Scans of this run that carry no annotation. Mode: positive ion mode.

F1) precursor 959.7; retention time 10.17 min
227.0: 13
301.1: 20
372.0: 7
413.3: 100
414.3: 33
539.2: 7
561.2: 9
569.4: 46
570.4: 27
571.4: 10
572.8: 7
624.2: 8
828.8: 7
893.5: 13

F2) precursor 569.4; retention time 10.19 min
107.1: 4
159.0: 6
185.1: 3
227.0: 25
228.0: 6
229.0: 4
235.1: 3
285.0: 3
294.9: 5
362.9: 22
430.9: 12
457.3: 3
525.5: 3
569.4: 100

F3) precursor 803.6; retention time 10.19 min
142.5: 8
172.0: 8
192.6: 7
227.0: 26
278.7: 8
301.1: 13
348.3: 8
413.3: 100
414.3: 41
430.9: 14
523.3: 8
611.7: 8
637.4: 9
742.6: 8

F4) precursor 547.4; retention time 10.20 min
105.8: 9
193.0: 46
194.0: 12
211.0: 9
248.3: 9
305.1: 100
306.1: 24
308.3: 8
323.2: 25
324.1: 14
325.2: 8
329.2: 8
435.3: 21
545.4: 16

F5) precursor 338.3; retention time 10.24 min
55.7: 7
120.2: 6
125.1: 7
125.1: 7
139.1: 9
142.1: 8
167.2: 7
212.2: 11
268.3: 12
303.3: 16
307.2: 10
321.3: 39
322.3: 9
338.3: 100

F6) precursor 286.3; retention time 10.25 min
147.3: 7
164.7: 6
202.9: 6
220.9: 6
222.0: 6
243.9: 6
252.7: 5
263.9: 5
284.3: 100
284.3: 14
286.3: 45

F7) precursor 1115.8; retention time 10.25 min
227.0: 51
294.9: 11
362.9: 14
430.9: 11
439.9: 8
457.2: 10
498.9: 12
501.3: 9
569.4: 100
570.4: 65
571.4: 16
587.4: 10
893.6: 9
1063.2: 9

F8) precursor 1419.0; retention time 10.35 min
227.0: 9
242.9: 5
421.1: 6
441.3: 6
533.3: 6
593.3: 8
595.3: 5
871.6: 100
872.6: 79
873.6: 30
891.6: 5
893.5: 6
1337.5: 6
1390.7: 5

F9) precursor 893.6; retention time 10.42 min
91.0: 3
227.0: 10
351.2: 4
430.9: 4
498.9: 3
539.2: 66
540.2: 33
541.2: 4
542.2: 5
569.4: 3
570.3: 4
615.3: 6
893.4: 3
893.6: 100

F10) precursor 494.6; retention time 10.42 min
139.3: 4
227.0: 11
250.0: 4
271.3: 5
302.5: 4
365.8: 4
384.6: 4
391.6: 4
423.1: 4
492.4: 4
492.5: 4
494.4: 5
494.6: 100
494.9: 4

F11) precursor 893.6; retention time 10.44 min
157.1: 4
159.0: 8
216.9: 7
227.0: 9
362.9: 5
475.4: 4
539.2: 82
540.2: 38
541.3: 7
542.2: 4
583.2: 5
615.3: 17
893.6: 100
893.7: 4

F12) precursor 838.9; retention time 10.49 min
155.3: 10
159.0: 30
227.0: 100
294.9: 21
362.9: 24
430.9: 38
498.9: 14
566.9: 37
589.3: 10
634.9: 21
635.9: 14
702.9: 50
770.9: 19
838.6: 11

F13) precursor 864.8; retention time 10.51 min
130.8: 14
209.2: 14
252.9: 22
320.9: 18
321.9: 27
430.9: 36
459.2: 19
489.1: 18
533.3: 35
558.9: 16
592.3: 34
593.3: 100
604.4: 14
702.9: 14

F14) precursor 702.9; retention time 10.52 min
159.0: 32
226.9: 93
228.0: 11
294.9: 13
362.9: 68
430.9: 100
432.9: 19
495.3: 12
498.9: 76
566.9: 44
569.4: 39
570.4: 24
598.9: 11
620.4: 11

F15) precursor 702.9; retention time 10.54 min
159.0: 13
227.0: 85
260.8: 10
362.9: 50
364.9: 10
430.9: 100
431.9: 19
453.2: 12
466.5: 15
498.9: 33
566.9: 30
568.9: 15
569.4: 26
634.9: 11

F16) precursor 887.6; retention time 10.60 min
227.0: 15
340.2: 11
447.9: 11
466.5: 13
469.2: 11
481.1: 11
492.8: 10
539.2: 100
540.2: 13
764.1: 10
819.6: 43
820.6: 13
887.6: 14
887.6: 10

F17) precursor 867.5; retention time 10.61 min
459.2: 2
533.3: 54
534.3: 13
592.3: 47
593.3: 100
594.3: 32
595.3: 5

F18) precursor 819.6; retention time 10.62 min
109.1: 10
115.0: 8
127.0: 10
227.0: 20
265.3: 9
279.2: 8
339.3: 9
339.3: 12
441.3: 10
480.5: 10
523.3: 17
537.3: 9
574.9: 8
819.6: 100

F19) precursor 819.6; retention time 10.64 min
247.2: 6
321.5: 6
366.9: 6
523.3: 20
524.3: 9
525.4: 8
537.3: 7
538.3: 6
539.2: 6
573.4: 6
735.5: 7
751.6: 6
764.5: 7
819.6: 100

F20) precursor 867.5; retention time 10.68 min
459.2: 3
533.3: 38
534.3: 13
592.3: 38
593.3: 100
594.3: 24
595.3: 2

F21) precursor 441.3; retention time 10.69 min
159.0: 4
227.0: 5
262.9: 2
304.3: 2
306.9: 4
337.3: 2
371.2: 3
376.9: 2
438.5: 15
438.8: 2
439.2: 3
439.3: 2
439.5: 10
441.3: 100

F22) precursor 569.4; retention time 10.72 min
107.7: 7
159.0: 16
191.5: 8
219.2: 7
227.0: 87
228.0: 11
294.9: 30
362.9: 83
363.9: 15
430.9: 35
498.9: 9
566.6: 10
567.3: 8
569.4: 100

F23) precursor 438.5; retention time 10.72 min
91.0: 11
184.9: 12
214.3: 11
231.4: 12
301.2: 21
331.9: 10
371.1: 10
379.2: 12
411.1: 15
435.3: 11
436.5: 12
438.3: 17
438.5: 100

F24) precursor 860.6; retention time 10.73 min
101.6: 9
145.8: 10
227.0: 15
241.9: 9
385.2: 9
441.3: 100
442.3: 52
443.3: 16
482.3: 16
539.3: 9
794.6: 15
849.1: 10
857.5: 13
860.6: 11

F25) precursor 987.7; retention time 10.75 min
159.0: 12
227.0: 23
242.9: 11
441.3: 100
442.3: 38
443.3: 13
457.3: 15
569.4: 58
570.4: 23
819.6: 26
821.6: 12
919.6: 11
984.5: 14
985.8: 11

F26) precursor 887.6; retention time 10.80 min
362.9: 12
441.3: 10
466.5: 18
467.5: 21
468.5: 13
523.3: 10
539.2: 100
615.3: 14
819.6: 94
820.6: 55
821.6: 26
842.6: 10
885.6: 10
887.6: 17

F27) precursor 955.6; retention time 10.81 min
227.0: 17
291.2: 10
294.9: 10
340.3: 10
539.2: 13
579.3: 10
587.3: 14
783.2: 11
789.5: 11
819.6: 100
820.6: 27
821.6: 11
893.6: 15
914.7: 10

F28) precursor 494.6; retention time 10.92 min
156.0: 4
159.0: 4
184.9: 4
209.9: 3
227.0: 12
287.5: 3
362.9: 5
451.4: 4
457.3: 4
466.9: 4
480.0: 4
492.5: 6
494.4: 3
494.6: 100

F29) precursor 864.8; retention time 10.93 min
227.0: 15
252.9: 13
315.2: 11
320.9: 12
388.9: 11
430.9: 21
441.3: 100
442.3: 66
443.3: 30
443.3: 10
533.3: 51
592.3: 41
593.3: 44
795.6: 18

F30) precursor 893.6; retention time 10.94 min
480.5: 2
538.2: 3
539.2: 100
540.2: 29
541.2: 3
542.2: 4
584.2: 3
599.2: 2
609.3: 3
611.3: 3
615.3: 11
616.2: 4
893.4: 3
893.6: 97

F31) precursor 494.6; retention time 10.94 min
111.9: 5
184.9: 4
227.0: 18
242.3: 7
243.3: 4
271.3: 5
272.2: 4
362.9: 5
453.8: 5
471.8: 4
487.8: 4
488.9: 4
492.6: 8
494.6: 100

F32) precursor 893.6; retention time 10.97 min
227.0: 2
538.2: 2
539.1: 2
539.2: 90
540.2: 41
540.3: 2
541.2: 9
555.2: 3
583.2: 3
614.2: 2
615.3: 8
616.3: 3
617.3: 2
893.6: 100

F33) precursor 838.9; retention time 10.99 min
159.0: 15
227.0: 100
229.0: 13
229.0: 12
252.9: 11
294.9: 25
369.9: 12
421.2: 11
430.9: 14
566.9: 22
634.9: 19
702.9: 27
703.9: 17
770.9: 13

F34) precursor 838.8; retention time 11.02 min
191.3: 11
227.0: 100
294.9: 14
362.9: 26
430.9: 63
431.9: 14
498.9: 30
511.3: 11
566.9: 62
567.9: 21
634.9: 31
702.9: 53
734.3: 11
836.4: 11

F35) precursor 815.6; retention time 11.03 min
226.9: 75
243.2: 45
400.2: 42
441.3: 45
447.9: 45
498.9: 78
523.3: 86
524.8: 42
537.3: 48
537.4: 41
559.4: 92
560.4: 85
777.4: 43
815.6: 100

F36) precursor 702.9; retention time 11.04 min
159.0: 15
227.0: 28
294.9: 8
362.9: 14
430.9: 100
431.9: 11
498.9: 24
500.9: 7
566.9: 25
567.9: 7
569.4: 10
570.4: 13
634.9: 8
699.5: 9

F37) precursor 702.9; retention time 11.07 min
159.0: 22
227.0: 40
228.0: 6
234.5: 5
362.9: 36
430.9: 100
431.9: 11
432.9: 12
498.9: 18
499.9: 9
566.9: 13
569.4: 8
570.4: 8
700.5: 6

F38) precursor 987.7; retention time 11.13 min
227.0: 19
242.9: 9
243.9: 10
301.6: 10
438.5: 23
441.3: 100
442.3: 21
519.4: 10
569.4: 58
570.4: 36
571.4: 10
591.2: 9
669.2: 10
985.7: 12

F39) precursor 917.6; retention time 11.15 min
227.0: 25
503.3: 13
552.3: 22
553.3: 12
565.2: 19
579.3: 65
580.3: 40
606.2: 22
607.3: 16
639.3: 69
640.3: 31
885.5: 21
886.6: 18
917.6: 100

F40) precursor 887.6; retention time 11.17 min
159.0: 10
227.0: 10
466.5: 11
503.3: 6
523.3: 5
538.2: 7
539.1: 5
539.2: 100
539.3: 6
540.2: 9
609.3: 5
615.3: 7
819.6: 11
887.6: 7

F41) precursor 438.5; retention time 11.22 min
73.4: 4
89.4: 4
137.2: 5
202.7: 4
215.3: 4
242.3: 4
315.2: 4
331.6: 4
343.8: 5
367.4: 5
438.2: 5
438.3: 4
438.5: 100
438.8: 4

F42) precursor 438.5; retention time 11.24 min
186.2: 2
226.9: 3
264.4: 2
321.9: 4
329.4: 3
339.2: 3
372.2: 3
373.2: 2
374.2: 2
411.4: 2
436.7: 3
438.2: 3
438.4: 3
438.5: 100

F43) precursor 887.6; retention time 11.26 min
88.8: 4
242.9: 4
341.2: 4
532.4: 5
539.2: 100
540.2: 11
542.2: 5
555.2: 5
583.2: 4
609.3: 4
819.6: 10
820.6: 4
885.5: 5
887.6: 5

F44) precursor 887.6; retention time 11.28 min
161.1: 4
164.9: 4
200.5: 4
354.7: 5
391.3: 4
466.5: 5
469.3: 6
539.2: 100
540.2: 5
555.2: 5
570.3: 5
660.8: 4
819.6: 8
887.6: 7

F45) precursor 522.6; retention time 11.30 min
128.4: 7
162.9: 10
200.2: 9
216.9: 9
252.7: 8
259.2: 7
306.2: 8
320.9: 8
386.2: 9
456.8: 7
517.6: 8
519.5: 7
519.6: 8
522.6: 100

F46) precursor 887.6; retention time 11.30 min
227.0: 8
430.9: 9
466.5: 10
467.5: 7
538.2: 6
539.2: 100
540.2: 10
570.2: 6
615.3: 8
819.6: 9
819.7: 7
820.6: 6
887.6: 9
887.7: 7

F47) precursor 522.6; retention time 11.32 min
184.9: 7
252.9: 4
254.9: 4
289.6: 5
320.9: 9
388.8: 6
512.6: 5
518.8: 4
519.3: 5
519.3: 8
520.3: 5
520.6: 9
522.6: 100
522.7: 4

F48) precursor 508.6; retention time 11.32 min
201.9: 6
227.0: 13
252.9: 7
306.9: 6
310.8: 7
331.9: 8
425.0: 6
441.3: 10
442.3: 13
469.3: 6
480.3: 7
504.8: 9
508.3: 9
508.6: 100

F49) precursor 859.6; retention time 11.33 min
133.6: 9
148.3: 8
227.0: 13
236.1: 9
387.1: 10
441.3: 100
442.3: 28
443.3: 9
475.7: 9
493.4: 10
624.8: 8
692.8: 8
789.5: 10
855.9: 8

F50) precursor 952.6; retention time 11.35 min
493.4: 10
525.2: 15
526.2: 14
555.2: 30
556.2: 13
586.2: 15
587.2: 9
615.2: 100
616.2: 41
617.2: 37
618.3: 9
630.2: 9
948.6: 10
952.6: 66

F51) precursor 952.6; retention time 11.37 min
227.0: 19
555.2: 17
556.2: 17
557.2: 11
587.2: 10
588.2: 11
615.2: 100
616.2: 52
617.2: 23
618.2: 10
675.3: 10
819.6: 12
894.6: 11
952.5: 52

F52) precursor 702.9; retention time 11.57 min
159.0: 27
227.0: 50
294.9: 11
362.9: 33
430.9: 100
431.9: 13
432.9: 10
498.9: 14
566.9: 43
634.9: 11
698.5: 11
699.0: 31
699.5: 20
702.9: 13

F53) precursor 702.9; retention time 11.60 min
159.0: 26
227.0: 36
362.9: 31
430.9: 100
431.9: 6
432.9: 9
498.9: 37
500.9: 6
566.9: 24
634.9: 8
698.5: 6
699.0: 10
699.5: 8
700.0: 9

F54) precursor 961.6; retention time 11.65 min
227.0: 50
352.9: 18
362.9: 13
539.2: 100
540.2: 31
562.2: 14
615.3: 19
828.7: 13
893.6: 33
894.6: 28
915.5: 31
957.6: 16
957.7: 17
961.5: 43

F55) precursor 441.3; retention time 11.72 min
226.9: 6
280.1: 4
303.8: 3
306.9: 3
338.9: 4
348.4: 3
371.2: 8
437.7: 3
438.3: 4
438.5: 32
439.4: 6
439.5: 36
439.8: 4
441.3: 100

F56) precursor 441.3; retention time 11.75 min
199.1: 3
199.2: 3
227.0: 8
371.3: 5
389.3: 3
401.2: 3
406.0: 3
417.4: 3
420.4: 3
438.6: 37
438.9: 4
439.4: 3
439.6: 26
441.4: 100

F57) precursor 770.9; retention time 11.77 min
159.0: 22
165.1: 10
227.1: 89
363.1: 51
431.1: 85
432.1: 13
499.1: 100
500.2: 10
567.2: 74
635.2: 49
703.2: 13
767.9: 22
768.8: 17
771.0: 15

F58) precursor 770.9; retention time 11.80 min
159.0: 26
227.0: 100
228.0: 18
363.0: 36
427.4: 18
431.0: 100
432.0: 22
499.0: 87
500.0: 20
567.0: 34
635.0: 23
636.0: 14
703.0: 18
771.0: 20

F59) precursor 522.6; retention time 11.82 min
184.9: 7
227.0: 8
253.9: 5
320.9: 15
330.9: 10
388.9: 8
464.7: 5
497.6: 5
519.5: 5
520.0: 5
520.4: 5
520.5: 6
520.7: 16
522.7: 100

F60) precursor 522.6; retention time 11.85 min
112.7: 5
184.9: 9
217.0: 5
227.0: 13
232.7: 6
270.1: 5
388.9: 8
389.0: 5
455.3: 5
457.0: 5
477.2: 7
520.7: 14
522.4: 8
522.7: 100

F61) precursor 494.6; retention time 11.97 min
171.1: 1
227.0: 5
230.4: 1
242.3: 2
270.3: 1
325.4: 1
326.9: 1
342.5: 1
411.7: 1
437.5: 1
491.6: 1
492.7: 2
493.0: 1
494.6: 100

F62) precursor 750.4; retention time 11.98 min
227.0: 9
494.6: 5
693.3: 9
694.3: 4
695.3: 4
696.3: 4
709.4: 100
710.4: 44
711.4: 43
711.5: 3
712.4: 21
713.4: 4
748.5: 4
750.5: 4

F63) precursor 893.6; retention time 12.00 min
538.2: 2
539.2: 60
540.2: 24
541.2: 7
542.2: 1
583.2: 2
614.2: 1
615.3: 8
616.3: 2
617.3: 1
893.6: 100

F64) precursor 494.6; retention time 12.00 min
159.0: 3
166.8: 2
227.0: 7
234.7: 2
273.2: 2
291.7: 2
300.5: 2
341.1: 2
362.9: 2
389.4: 2
430.9: 2
436.5: 2
494.6: 100
494.6: 3

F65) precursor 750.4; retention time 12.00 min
269.1: 3
494.6: 3
655.3: 5
694.4: 3
695.4: 3
709.4: 100
710.4: 51
711.4: 43
712.4: 23
747.5: 3
747.8: 3
747.9: 4
748.5: 3
750.4: 5

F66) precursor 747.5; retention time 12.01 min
227.0: 6
636.4: 4
687.5: 6
693.4: 12
694.4: 4
709.4: 100
710.4: 29
711.4: 21
712.4: 5
744.8: 6
745.8: 6
747.5: 4
747.8: 4
747.9: 4

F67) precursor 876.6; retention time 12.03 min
533.3: 6
534.3: 15
535.3: 5
592.3: 12
593.3: 55
594.3: 80
595.3: 34
596.3: 7
871.6: 4
872.6: 100
873.6: 93
874.6: 24

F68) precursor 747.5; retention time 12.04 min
251.1: 5
269.1: 5
494.6: 4
568.6: 3
693.4: 7
709.4: 100
710.4: 45
711.4: 16
712.4: 4
744.5: 4
745.6: 3
745.8: 3
747.5: 10
747.8: 3

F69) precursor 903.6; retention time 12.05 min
227.0: 19
519.2: 16
520.2: 26
566.9: 18
575.3: 13
576.3: 14
606.3: 14
634.9: 13
635.3: 8
661.3: 9
702.9: 16
770.8: 19
838.9: 8
903.6: 100

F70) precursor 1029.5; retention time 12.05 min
126.0: 11
159.0: 12
227.0: 19
381.8: 9
539.2: 100
540.2: 49
541.3: 10
615.3: 64
616.3: 12
616.4: 9
826.8: 9
893.6: 86
894.5: 54
895.6: 11

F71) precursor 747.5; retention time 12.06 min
159.0: 4
251.1: 4
349.2: 6
653.3: 5
693.3: 8
694.3: 6
694.4: 6
709.4: 100
710.4: 39
711.4: 30
744.5: 6
744.8: 4
747.5: 5
747.8: 9

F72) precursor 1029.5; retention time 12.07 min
352.9: 11
539.2: 69
540.2: 21
541.2: 13
583.2: 9
583.3: 11
615.3: 34
616.3: 19
893.6: 100
894.6: 46
895.6: 25
895.7: 10
896.6: 10
961.5: 11

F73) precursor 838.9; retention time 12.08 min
159.0: 24
227.0: 100
228.0: 10
289.2: 12
295.0: 14
411.3: 11
437.9: 10
566.9: 12
583.4: 19
585.5: 10
634.9: 10
702.9: 22
719.5: 13
838.5: 13

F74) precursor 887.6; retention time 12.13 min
308.4: 3
538.2: 4
539.2: 100
540.2: 5
541.2: 3
583.2: 8
607.3: 3
608.3: 3
609.3: 7
614.2: 4
615.3: 21
616.2: 3
884.7: 4
885.6: 4

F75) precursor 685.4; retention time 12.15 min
226.2: 1
227.0: 1
237.3: 1
385.8: 1
440.2: 1
460.0: 1
529.7: 1
625.2: 1
664.4: 1
681.4: 1
683.5: 1
685.1: 1
685.3: 1
685.4: 100

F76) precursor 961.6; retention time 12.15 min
539.2: 100
540.2: 49
541.3: 13
583.2: 12
615.3: 40
616.3: 18
637.2: 12
893.5: 43
894.6: 24
895.5: 13
915.5: 16
916.5: 18
917.5: 9
961.6: 25

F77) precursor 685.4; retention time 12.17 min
665.4: 1
683.4: 1
685.4: 100

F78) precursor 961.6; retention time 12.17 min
294.9: 9
539.2: 9
539.2: 100
540.2: 43
541.3: 12
561.2: 12
615.3: 36
637.2: 9
893.6: 62
894.6: 52
895.6: 14
915.5: 16
916.5: 11
961.5: 18

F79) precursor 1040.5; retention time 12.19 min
175.1: 12
227.0: 16
362.9: 15
533.2: 15
539.2: 27
540.2: 16
592.3: 33
593.3: 100
594.3: 46
871.6: 56
872.6: 35
873.6: 27
894.5: 12
894.6: 13

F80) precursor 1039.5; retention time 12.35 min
362.9: 8
491.3: 9
494.6: 10
532.4: 8
592.3: 25
593.3: 48
594.3: 17
595.3: 8
871.6: 100
872.6: 53
873.6: 25
874.6: 7
894.5: 8
909.5: 8

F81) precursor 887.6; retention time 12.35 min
466.5: 3
539.2: 100
540.2: 7
541.2: 2
555.2: 3
583.2: 4
584.2: 3
599.2: 2
614.2: 3
615.3: 13
884.7: 3
885.6: 2
887.6: 4
887.7: 2

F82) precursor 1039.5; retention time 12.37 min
362.9: 9
430.9: 9
494.6: 18
498.9: 10
533.2: 10
592.3: 10
593.3: 55
594.3: 30
595.3: 9
871.6: 100
872.6: 65
873.6: 39
1039.7: 9
1039.8: 10

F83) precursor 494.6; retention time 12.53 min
125.8: 3
164.7: 3
173.5: 3
227.0: 8
231.0: 3
242.3: 3
270.3: 3
300.7: 3
355.2: 3
397.0: 3
460.3: 3
491.3: 3
494.6: 100
494.8: 3

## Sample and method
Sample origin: Cyanobacteria
MS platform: maXis
Study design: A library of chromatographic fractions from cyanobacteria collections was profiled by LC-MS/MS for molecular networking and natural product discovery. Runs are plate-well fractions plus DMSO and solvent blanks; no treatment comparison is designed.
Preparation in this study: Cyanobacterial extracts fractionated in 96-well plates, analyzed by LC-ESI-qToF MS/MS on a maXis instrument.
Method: LC-ESI-qToF MS/MS, maXis
Data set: Cyanobacteria
